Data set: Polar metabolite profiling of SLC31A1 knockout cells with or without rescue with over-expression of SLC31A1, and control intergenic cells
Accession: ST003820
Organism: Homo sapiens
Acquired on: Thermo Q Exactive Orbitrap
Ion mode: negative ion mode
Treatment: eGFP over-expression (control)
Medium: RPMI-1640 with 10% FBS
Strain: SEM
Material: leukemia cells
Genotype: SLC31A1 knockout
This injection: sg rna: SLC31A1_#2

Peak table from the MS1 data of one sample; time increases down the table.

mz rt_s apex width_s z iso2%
114.936 8 1.4e6 31 - -
116.934 8 6.9e5 22 - -
91.030 8 4.2e5 99 - -
105.936 12 5.6e5 91 - -
106.041 20 2.4e6 6 - -
132.057 20 1.7e6 6 - -
107.036 20 1.7e6 6 - -
166.054 20 1.4e6 15 - -
232.925 20 1.3e6 3 - -
171.068 20 9.3e5 6 - -
131.036 20 8.6e5 6 - -
148.052 20 8.3e5 6 - -
133.052 20 8.1e5 6 - -
163.063 20 7.5e5 6 - -
145.052 20 7.2e5 6 - -
122.036 20 6.2e5 6 - -
130.041 20 6.0e5 6 - -
134.036 20 5.9e5 6 - -
121.052 20 5.7e5 6 - -
157.052 20 5.3e5 6 - -
136.052 20 5.2e5 6 - -
175.063 20 4.9e5 6 - -
120.057 20 4.9e5 6 - -
159.068 20 4.9e5 6 - -
292.892 20 4.4e5 6 - -
118.041 20 4.3e5 6 - -
147.068 20 4.0e5 6 - -
189.078 20 3.9e5 6 - -
202.074 20 3.8e5 6 - -
162.067 20 3.6e5 6 - -
187.063 20 3.5e5 6 - -
150.067 20 3.3e5 6 - -
177.078 20 3.2e5 6 - -
172.063 20 3.2e5 6 - -
198.079 20 3.1e5 6 - -
119.025 20 3.1e5 6 - -
186.078 20 3.1e5 6 - -
232.925 36 6.4e5 3 - -
166.054 38 1.3e6 12 - -
132.057 38 8.5e5 6 - -
171.068 38 5.2e5 6 - -
121.052 38 3.7e5 6 - -
157.052 38 3.6e5 6 - -
145.052 38 3.6e5 6 - -
130.041 38 3.5e5 6 - -
148.052 38 3.4e5 7 - -
163.063 38 3.2e5 7 - -
116.929 42 1.3e6 31 - -
83.025 45 7.9e5 99 - -
166.054 58 1.3e6 25 - -
116.929 73 9.6e5 24 - -
76.970 79 2.0e6 26 - -
96.977 84 8.5e5 66 - -
100.986 84 7.9e5 18 - -
166.054 86 1.4e6 23 - -
107.036 86 9.6e5 7 - -
109.041 86 8.7e5 99 - -
132.057 86 6.9e5 7 - -
122.036 86 5.9e5 7 - -
148.052 86 5.6e5 7 - -
121.052 86 5.4e5 7 - -
232.925 86 5.0e5 3 - -
136.052 86 5.0e5 7 - -
133.052 86 3.8e5 7 - -
163.063 86 3.7e5 7 - -
171.068 86 3.7e5 7 - -
124.052 86 3.5e5 94 - -
145.052 86 3.1e5 7 - -
175.063 86 3.0e5 7 - -
123.902 94 8.6e5 23 - -
909.550 94 8.3e5 11 - -
746.514 94 6.4e5 13 - -
907.534 94 4.0e5 10 - -
865.504 96 3.2e6 10 1 -
836.544 96 2.9e6 17 1 29
819.519 96 1.3e6 10 1 -
812.545 96 1.2e6 13 - -
773.535 96 5.8e5 11 - -
477.290 96 4.3e5 9 1 -
881.520 96 4.2e5 11 - -
465.305 96 3.7e5 13 - -
395.263 97 8.2e5 8 - -
883.535 97 3.5e6 14 1 -
834.530 97 3.5e6 16 1 -
747.519 97 2.7e6 14 1 -
861.550 97 1.3e6 14 1 -
775.551 97 1.3e6 14 1 -
381.247 97 1.2e6 13 1 -
911.565 97 1.1e6 11 1 -
473.283 97 9.8e5 10 1 -
857.519 97 8.5e5 11 1 -
945.354 97 7.5e5 10 1 -
871.590 97 7.5e5 13 1 -
489.278 97 5.3e5 10 1 -
98.398 97 5.2e5 13 - -
910.553 97 5.1e5 11 - -
811.534 97 4.8e5 11 - -
98.396 97 3.7e5 13 - -
961.331 97 3.5e5 8 - -
463.265 97 3.2e5 13 - -
673.482 98 6.9e5 34 - -
409.278 98 3.2e5 7 - -
764.524 99 2.1e6 29 - -
786.530 99 1.8e6 19 - -
760.515 99 1.6e6 16 - -
863.565 99 1.5e6 19 1 -
842.555 99 1.4e6 21 1 -
353.216 99 1.4e6 10 1 -
866.555 99 1.4e6 21 1 -
892.571 99 8.1e5 14 - -
806.557 99 7.7e5 13 - -
813.550 99 7.7e5 10 - -
312.291 99 7.1e5 12 - -
774.541 99 6.8e5 16 - -
762.509 99 5.4e5 14 1 -
850.608 99 4.6e5 8 - -
720.498 99 4.2e5 13 - -
284.260 99 3.7e5 7 - -
816.541 99 3.3e5 6 - -
860.539 99 3.2e5 10 - -
871.536 99 3.2e5 8 - -
87.619 99 3.2e5 10 - -
646.615 99 3.1e5 8 1 -
367.231 100 1.2e6 11 1 -
325.159 100 5.3e5 5 - -
742.540 100 2.5e6 36 - -
868.571 100 2.0e6 22 - -
328.183 100 2.0e6 12 - -
536.506 100 1.9e6 10 1 -
325.164 100 1.3e6 11 - -
894.586 100 1.1e6 13 1 -
896.600 100 4.6e5 11 - -
416.761 100 4.3e5 11 - -
353.201 100 3.1e5 3 - -
81.298 100 3.0e5 8 - -
399.254 102 5.7e5 9 - -
323.169 102 3.9e6 13 - -
766.541 102 3.6e6 35 1 30
792.540 102 3.5e6 27 1 26
818.557 102 2.7e6 25 1 -
847.590 102 2.6e6 33 - -
311.188 102 2.4e6 10 - -
870.587 102 2.0e6 21 - -
888.568 102 1.7e6 14 1 -
265.148 102 1.6e6 12 - -
281.249 102 1.5e6 16 1 -
844.571 102 1.5e6 11 1 -
311.184 102 1.3e6 9 - -
745.560 102 9.9e5 11 - -
297.139 102 9.7e5 8 - -
616.471 102 8.6e5 25 - -
114.936 102 7.9e5 18 - -
313.078 102 5.8e5 14 - -
297.167 102 5.7e5 8 - -
77.794 102 5.3e5 8 - -
223.028 102 5.0e5 5 - -
311.317 102 4.1e5 6 - -
560.337 102 3.9e5 5 - -
686.422 103 1.5e6 8 1 -
393.769 103 9.7e5 15 - -
183.011 104 3.4e6 9 - -
722.514 104 1.7e6 24 - -
750.546 104 1.6e6 38 - -
765.528 104 1.1e6 16 - -
341.206 104 1.1e6 12 - -
165.041 104 9.5e5 11 - -
437.953 104 9.2e5 7 - -
700.438 104 8.5e5 13 - -
284.141 104 5.7e5 14 - -
698.558 104 5.4e5 7 - -
325.210 104 4.3e5 9 - -
267.233 104 3.6e5 6 - -
311.150 105 2.5e6 15 - -
798.249 105 2.3e6 16 - -
764.563 105 1.6e6 32 - -
482.254 105 1.4e6 14 - -
743.543 105 1.3e6 25 - -
325.148 105 1.0e6 11 - -
672.406 105 1.0e6 11 1 -
81.688 105 1.0e6 6 - -
324.172 105 9.5e5 9 - -
337.184 105 8.6e5 11 - -
311.145 105 8.5e5 9 - -
250.156 105 7.8e5 7 - -
83.246 105 5.6e5 6 - -
339.164 106 6.0e5 11 - -
451.952 106 5.1e5 8 - -
283.137 107 3.9e6 12 - -
244.008 107 3.2e6 13 - -
528.274 107 3.2e6 21 1 -
379.027 107 2.4e6 5 - -
224.002 107 2.2e6 13 - -
341.179 107 1.7e6 7 - -
297.171 107 1.5e6 8 - -
348.038 107 1.5e6 12 - -
456.965 107 1.5e6 8 - -
241.217 107 1.3e6 16 - -
353.975 107 1.1e6 12 - -
436.961 107 9.3e5 11 - -
423.233 107 7.6e5 13 - -
